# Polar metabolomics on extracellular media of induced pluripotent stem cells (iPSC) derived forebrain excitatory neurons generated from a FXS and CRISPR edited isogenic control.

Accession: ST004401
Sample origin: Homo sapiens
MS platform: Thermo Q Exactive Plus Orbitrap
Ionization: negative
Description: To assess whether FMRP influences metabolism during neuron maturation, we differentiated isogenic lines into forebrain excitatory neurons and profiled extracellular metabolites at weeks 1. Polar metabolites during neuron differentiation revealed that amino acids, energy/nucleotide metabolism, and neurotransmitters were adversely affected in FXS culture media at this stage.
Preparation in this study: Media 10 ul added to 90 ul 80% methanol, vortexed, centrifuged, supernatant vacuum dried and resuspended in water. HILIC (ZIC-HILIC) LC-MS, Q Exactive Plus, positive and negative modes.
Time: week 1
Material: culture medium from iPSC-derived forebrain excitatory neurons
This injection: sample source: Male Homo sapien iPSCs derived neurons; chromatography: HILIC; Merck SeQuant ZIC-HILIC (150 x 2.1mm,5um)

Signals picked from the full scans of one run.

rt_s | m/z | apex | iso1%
483 | 165.040 | 1.3e6 | 6
483 | 113.023 | 4.5e5 | -
485 | 116.071 | 4.0e6 | -
485 | 134.046 | 3.9e5 | -
485 | 295.103 | 5.0e5 | 12
489 | 130.050 | 2.2e6 | 6
491 | 88.039 | 3.8e6 | 4
491 | 310.115 | 4.8e5 | -
492 | 179.055 | 7.1e5 | 7
492 | 331.114 | 5.3e5 | -
492 | 334.126 | 3.7e5 | 14
492 | 176.043 | 3.3e5 | -
493 | 154.061 | 2.1e7 | 7
493 | 127.050 | 3.5e5 | -
495 | 88.039 | 3.5e6 | -
495 | 367.106 | 2.8e6 | 14
495 | 366.109 | 7.0e5 | -
495 | 307.115 | 4.4e5 | -
495 | 80.964 | 4.0e5 | -
495 | 365.052 | 3.9e5 | -
495 | 71.013 | 3.8e5 | -
495 | 110.071 | 3.2e5 | -
496 | 89.023 | 1.5e6 | -
496 | 195.050 | 6.5e5 | 7
496 | 93.045 | 4.3e5 | -
498 | 322.114 | 7.6e5 | 11
499 | 107.035 | 3.7e6 | -
499 | 325.126 | 9.3e5 | 12
499 | 91.029 | 8.1e5 | -
499 | 118.040 | 7.4e5 | -
499 | 122.035 | 6.9e5 | -
499 | 120.056 | 6.4e5 | -
499 | 130.040 | 6.3e5 | 14
499 | 136.051 | 5.7e5 | -
499 | 105.045 | 4.6e5 | -
499 | 137.035 | 3.2e5 | -
501 | 165.018 | 8.5e5 | -
501 | 101.023 | 4.0e5 | -
502 | 145.061 | 1.9e7 | 6
502 | 193.035 | 9.2e6 | 6
502 | 127.050 | 1.7e6 | 6
502 | 113.023 | 9.1e5 | 7
502 | 313.113 | 8.8e5 | 11
502 | 124.006 | 8.1e5 | -
502 | 121.028 | 6.4e5 | -
502 | 167.043 | 4.2e5 | -
502 | 175.024 | 3.3e5 | -
503 | 128.034 | 1.8e6 | 7
503 | 131.045 | 5.8e5 | -
503 | 120.056 | 3.8e5 | 9
505 | 131.035 | 6.3e5 | -
508 | 130.086 | 5.2e6 | -
509 | 487.179 | 7.3e6 | 19
509 | 128.034 | 2.0e6 | -
509 | 266.088 | 8.6e5 | 10
509 | 76.969 | 5.8e5 | -
509 | 466.124 | 5.5e5 | 17
509 | 146.045 | 3.9e5 | -
509 | 535.152 | 7.4e5 | 20
511 | 608.205 | 4.3e5 | -
511 | 134.046 | 3.8e5 | 6
512 | 120.056 | 3.9e5 | -
512 | 473.163 | 1.7e6 | 18
514 | 131.035 | 6.2e5 | -
514 | 83.024 | 5.0e5 | -
515 | 341.109 | 1.4e7 | 13
515 | 161.045 | 9.8e5 | -
515 | 683.226 | 1.2e6 | 28
515 | 377.086 | 1.1e6 | 13
515 | 460.168 | 4.7e5 | 18
516 | 496.179 | 4.0e6 | 21
516 | 404.105 | 2.6e6 | 14
521 | 94.979 | 2.4e6 | -
524 | 446.152 | 5.2e6 | 17
525 | 104.034 | 1.2e7 | -
529 | 104.034 | 1.4e7 | 4
529 | 89.023 | 9.9e5 | -
531 | 74.023 | 2.2e6 | 3
531 | 231.060 | 1.8e6 | 7
531 | 281.087 | 9.0e5 | 11
531 | 151.062 | 5.8e5 | -
531 | 146.045 | 5.5e5 | 6
532 | 174.040 | 2.9e6 | 6
532 | 189.012 | 3.8e5 | -
534 | 94.979 | 2.6e6 | -
534 | 134.046 | 3.6e5 | -
541 | 132.029 | 7.9e5 | -
541 | 136.043 | 3.6e5 | -
542 | 136.051 | 3.4e5 | -
544 | 131.035 | 7.5e5 | -
544 | 91.029 | 4.9e5 | -
544 | 130.040 | 4.0e5 | -
544 | 120.056 | 3.6e5 | -
548 | 89.023 | 9.2e5 | -
548 | 76.969 | 5.5e5 | -
553 | 294.084 | 1.1e6 | 10
554 | 132.056 | 8.6e5 | -
554 | 136.051 | 3.9e5 | -
558 | 76.969 | 5.8e5 | -
558 | 172.957 | 4.3e5 | -
558 | 134.046 | 3.4e5 | -
558 | 90.970 | 3.1e5 | -
560 | 132.056 | 1.1e6 | -
560 | 112.039 | 5.8e5 | 6
560 | 136.051 | 3.8e5 | -
566 | 103.002 | 3.3e5 | -
567 | 89.023 | 9.9e5 | -
569 | 101.023 | 4.5e5 | -
570 | 103.002 | 6.1e5 | -
572 | 76.969 | 5.3e5 | -
572 | 72.992 | 3.7e5 | -
572 | 122.035 | 3.6e5 | -
573 | 131.034 | 1.6e6 | -
573 | 132.056 | 8.3e5 | -
573 | 133.013 | 5.4e5 | -
573 | 91.029 | 3.9e5 | -
576 | 130.086 | 4.3e6 | -
576 | 80.964 | 4.0e5 | -
579 | 131.034 | 2.1e6 | -
579 | 410.064 | 4.6e5 | 26
579 | 91.029 | 3.7e5 | -
580 | 130.086 | 3.9e6 | -
580 | 387.078 | 1.5e6 | 14
580 | 89.023 | 1.5e6 | -
580 | 603.091 | 7.0e5 | -
580 | 71.012 | 4.0e5 | -
582 | 193.035 | 5.6e7 | 7
582 | 395.064 | 3.0e6 | -
582 | 103.002 | 1.2e6 | -
582 | 101.023 | 9.9e5 | 5
582 | 72.992 | 6.8e5 | -
582 | 157.013 | 4.9e5 | 7
583 | 113.023 | 4.2e6 | 6
583 | 409.060 | 3.3e6 | -
583 | 175.024 | 2.1e6 | 7
583 | 394.068 | 7.1e5 | -
583 | 85.028 | 6.8e5 | 6
583 | 163.024 | 6.0e5 | 6
583 | 625.086 | 3.6e5 | 20
585 | 132.056 | 9.3e5 | -
585 | 118.040 | 5.0e5 | -
585 | 396.067 | 4.0e5 | 26
585 | 130.040 | 3.9e5 | -
586 | 133.013 | 1.4e6 | -
586 | 134.046 | 3.5e5 | -
587 | 89.023 | 1.3e6 | -
592 | 130.086 | 3.6e6 | -
592 | 109.040 | 1.0e6 | -
592 | 83.024 | 7.0e5 | -
592 | 91.029 | 5.5e5 | -
592 | 90.008 | 3.6e5 | -
592 | 82.028 | 3.4e5 | -
593 | 80.964 | 3.8e5 | -
598 | 179.055 | 1.0e6 | 8
602 | 154.061 | 1.3e6 | -
606 | 89.023 | 7.8e5 | -
609 | 76.969 | 5.4e5 | -
609 | 136.051 | 3.6e5 | -
611 | 154.061 | 1.8e6 | 7
611 | 131.035 | 4.3e5 | -
614 | 263.125 | 3.9e5 | 12
615 | 132.056 | 1.1e6 | -
615 | 131.035 | 6.4e5 | -
615 | 281.108 | 5.4e5 | 18
615 | 122.035 | 5.4e5 | -
615 | 121.051 | 4.6e5 | 6
615 | 136.051 | 4.1e5 | -
615 | 120.056 | 3.6e5 | -
617 | 109.040 | 9.9e5 | -
617 | 96.968 | 5.2e5 | -
617 | 118.040 | 4.3e5 | 8
617 | 126.935 | 3.2e5 | -
618 | 89.023 | 8.3e5 | -
618 | 90.008 | 3.6e5 | -
622 | 263.097 | 5.4e5 | -
625 | 96.968 | 5.5e5 | -
631 | 96.968 | 5.5e5 | -
634 | 76.969 | 4.9e5 | -
635 | 78.958 | 3.7e5 | -
638 | 166.053 | 4.1e5 | -
641 | 130.086 | 3.1e6 | -
643 | 132.056 | 1.1e6 | -
643 | 109.040 | 1.1e6 | -
643 | 121.051 | 5.3e5 | 5
643 | 118.040 | 5.0e5 | -
649 | 136.051 | 4.0e5 | -
650 | 96.968 | 4.9e5 | -
651 | 109.039 | 7.2e5 | -
651 | 76.969 | 4.5e5 | -
654 | 96.959 | 2.3e6 | -
657 | 254.991 | 2.1e6 | 6
658 | 352.959 | 4.8e5 | 10
659 | 96.968 | 4.3e5 | -
659 | 76.969 | 3.8e5 | -
659 | 118.941 | 3.4e5 | -
660 | 130.086 | 3.7e6 | -
660 | 174.937 | 8.3e5 | -
662 | 109.039 | 9.1e5 | -
663 | 89.023 | 8.1e5 | -
665 | 96.959 | 4.2e7 | 0
665 | 194.927 | 1.1e7 | 0
665 | 131.035 | 8.8e5 | 5
665 | 91.029 | 5.6e5 | -
665 | 118.040 | 5.5e5 | 8
665 | 134.035 | 4.6e5 | -
665 | 90.008 | 4.2e5 | -
665 | 97.958 | 3.5e5 | -
666 | 216.909 | 1.2e6 | -
666 | 109.039 | 1.0e6 | -
666 | 93.033 | 4.7e5 | -
666 | 92.024 | 3.6e5 | -
667 | 98.963 | 3.5e5 | -
669 | 80.964 | 3.2e5 | -
670 | 174.937 | 7.9e5 | -
673 | 191.019 | 8.7e5 | 6
675 | 96.968 | 4.0e5 | -
676 | 91.029 | 4.4e5 | -
676 | 122.035 | 3.6e5 | -
682 | 132.056 | 8.3e5 | -
685 | 109.040 | 8.9e5 | -
686 | 136.051 | 3.3e5 | -
688 | 96.968 | 4.3e5 | -
692 | 76.969 | 4.2e5 | -
694 | 93.033 | 4.6e5 | -
697 | 109.040 | 5.9e5 | -
700 | 131.082 | 4.8e5 | 6
701 | 89.023 | 6.6e5 | -
701 | 76.969 | 4.5e5 | -
707 | 132.056 | 1.4e6 | -
707 | 83.024 | 9.2e5 | -
707 | 148.051 | 7.9e5 | 6
707 | 122.035 | 7.5e5 | -
707 | 91.029 | 7.3e5 | -
707 | 136.051 | 6.0e5 | -
707 | 118.040 | 5.8e5 | -
707 | 92.024 | 5.5e5 | -
707 | 120.056 | 5.1e5 | -
707 | 82.029 | 4.6e5 | -
707 | 130.040 | 4.6e5 | -
707 | 90.008 | 4.4e5 | -
707 | 108.019 | 3.9e5 | -
707 | 107.024 | 3.5e5 | -
711 | 96.968 | 3.7e5 | -
716 | 89.023 | 6.0e5 | -
718 | 166.053 | 4.5e5 | -
720 | 109.040 | 8.9e5 | -
721 | 130.086 | 2.9e6 | -
723 | 240.871 | 3.4e5 | -
724 | 90.970 | 3.5e5 | -
726 | 116.927 | 3.3e5 | -
727 | 109.040 | 1.2e6 | -
727 | 130.040 | 3.8e5 | -
729 | 118.040 | 4.5e5 | 8
729 | 90.008 | 3.4e5 | -
730 | 166.053 | 4.7e5 | -
736 | 91.029 | 4.9e5 | 6
736 | 136.051 | 4.7e5 | -
737 | 89.023 | 6.3e5 | -
746 | 109.040 | 1.0e6 | -
746 | 148.051 | 4.9e5 | -
746 | 136.051 | 4.2e5 | -
746 | 92.024 | 4.0e5 | -
746 | 108.019 | 3.1e5 | -
749 | 89.023 | 6.4e5 | -
755 | 109.040 | 1.0e6 | -
755 | 148.051 | 5.3e5 | -
755 | 134.046 | 3.6e5 | -
756 | 76.969 | 4.8e5 | -
763 | 145.097 | 5.9e6 | 7
763 | 154.061 | 7.0e5 | 7
765 | 89.023 | 6.6e5 | -
765 | 313.186 | 3.3e5 | 13
769 | 83.024 | 6.9e5 | -
772 | 109.039 | 1.0e6 | -
772 | 148.051 | 4.6e5 | -
772 | 136.051 | 4.4e5 | -
792 | 131.081 | 1.2e6 | -
792 | 134.046 | 3.5e5 | -
794 | 89.023 | 6.7e5 | -
794 | 126.935 | 3.4e5 | -
795 | 93.033 | 4.3e5 | -
797 | 173.104 | 4.7e6 | 6
797 | 131.081 | 1.2e6 | 7
800 | 132.056 | 1.2e6 | -
800 | 91.029 | 7.3e5 | 5
800 | 148.051 | 6.6e5 | -
800 | 136.051 | 5.4e5 | 8
800 | 134.035 | 5.4e5 | -
800 | 130.040 | 4.6e5 | -
800 | 120.056 | 4.3e5 | 7
802 | 172.957 | 3.2e5 | -
804 | 118.040 | 4.9e5 | -
804 | 92.024 | 4.7e5 | -
805 | 83.024 | 8.0e5 | -
818 | 148.051 | 4.2e5 | -
824 | 89.023 | 6.4e5 | -
826 | 148.051 | 3.7e5 | -
836 | 106.040 | 5.2e6 | 6
836 | 109.039 | 1.6e6 | 6
836 | 145.051 | 1.4e6 | 7
836 | 132.056 | 1.4e6 | -
836 | 122.035 | 7.8e5 | 5
836 | 148.051 | 7.5e5 | 7
836 | 136.051 | 6.5e5 | 6
836 | 92.024 | 6.3e5 | -
836 | 157.051 | 6.1e5 | 8
836 | 118.040 | 5.6e5 | 7
836 | 133.051 | 4.9e5 | 6
836 | 120.056 | 4.9e5 | -
836 | 166.053 | 4.7e5 | -
836 | 159.067 | 4.5e5 | -
836 | 130.040 | 4.2e5 | -
836 | 108.019 | 4.0e5 | -
836 | 105.045 | 3.7e5 | -
836 | 147.067 | 3.5e5 | -
843 | 148.051 | 4.0e5 | -
844 | 166.053 | 4.7e5 | -
847 | 109.040 | 1.1e6 | -
847 | 148.051 | 5.3e5 | -
850 | 118.040 | 4.6e5 | -
850 | 117.928 | 4.1e5 | -
853 | 90.970 | 4.0e5 | -
855 | 89.023 | 5.6e5 | -
857 | 109.040 | 1.0e6 | -
857 | 136.051 | 4.2e5 | -
862 | 117.928 | 4.5e5 | -
863 | 130.040 | 3.4e5 | -
865 | 130.086 | 2.2e6 | -
869 | 93.033 | 4.5e5 | -
869 | 134.046 | 3.5e5 | -
876 | 132.056 | 1.1e6 | -
876 | 122.035 | 6.1e5 | -
878 | 92.024 | 4.5e5 | -
881 | 106.040 | 4.2e6 | -
881 | 148.051 | 6.6e5 | -
887 | 91.029 | 6.3e5 | -
887 | 118.040 | 5.3e5 | -
888 | 134.046 | 3.8e5 | -
889 | 130.086 | 2.0e6 | -
894 | 107.024 | 3.9e5 | -
895 | 109.040 | 1.3e6 | -
895 | 132.056 | 1.2e6 | -
895 | 83.024 | 9.3e5 | -
895 | 131.035 | 8.9e5 | 7
895 | 134.035 | 6.4e5 | 7
895 | 91.029 | 6.2e5 | -
895 | 136.051 | 6.0e5 | 7
895 | 92.024 | 5.0e5 | -
895 | 120.056 | 4.3e5 | -
895 | 130.040 | 4.3e5 | -
895 | 105.045 | 3.7e5 | -
895 | 108.019 | 3.2e5 | -
898 | 130.086 | 1.8e6 | -
900 | 122.035 | 8.7e5 | 5
900 | 148.051 | 7.4e5 | -
900 | 118.040 | 5.6e5 | 8
900 | 130.040 | 4.9e5 | -
900 | 171.067 | 4.8e5 | -
900 | 90.008 | 4.8e5 | -
900 | 186.078 | 3.3e5 | 8
900 | 93.008 | 3.2e5 | -
900 | 162.066 | 3.2e5 | 11
901 | 132.056 | 1.1e6 | -
902 | 134.046 | 3.6e5 | -
902 | 126.935 | 3.3e5 | -
913 | 91.029 | 5.1e5 | -
913 | 166.053 | 4.4e5 | -
914 | 76.969 | 3.5e5 | -
917 | 109.039 | 1.2e6 | -
918 | 89.023 | 5.7e5 | -
921 | 136.051 | 4.7e5 | -
923 | 130.086 | 2.0e6 | -
929 | 109.040 | 8.2e5 | -
942 | 93.033 | 4.2e5 | -
948 | 118.050 | 3.3e5 | -
949 | 109.039 | 1.2e6 | -
949 | 148.051 | 5.7e5 | -
949 | 91.029 | 5.2e5 | -
949 | 136.051 | 4.9e5 | -
949 | 92.024 | 4.0e5 | -
953 | 89.023 | 6.4e5 | -
953 | 87.044 | 3.2e5 | -
958 | 109.040 | 8.4e5 | -
963 | 109.040 | 1.0e6 | -
963 | 132.056 | 9.2e5 | -
963 | 148.051 | 5.3e5 | -
963 | 91.029 | 5.1e5 | -
963 | 136.051 | 4.4e5 | -
963 | 118.040 | 4.3e5 | -
966 | 89.023 | 6.0e5 | -
966 | 126.935 | 3.5e5 | -
971 | 130.086 | 1.8e6 | -
974 | 166.053 | 4.1e5 | -
977 | 89.023 | 6.0e5 | -
981 | 89.023 | 6.5e5 | -
982 | 148.051 | 4.2e5 | -
982 | 136.051 | 3.8e5 | 8
984 | 132.056 | 6.6e5 | -
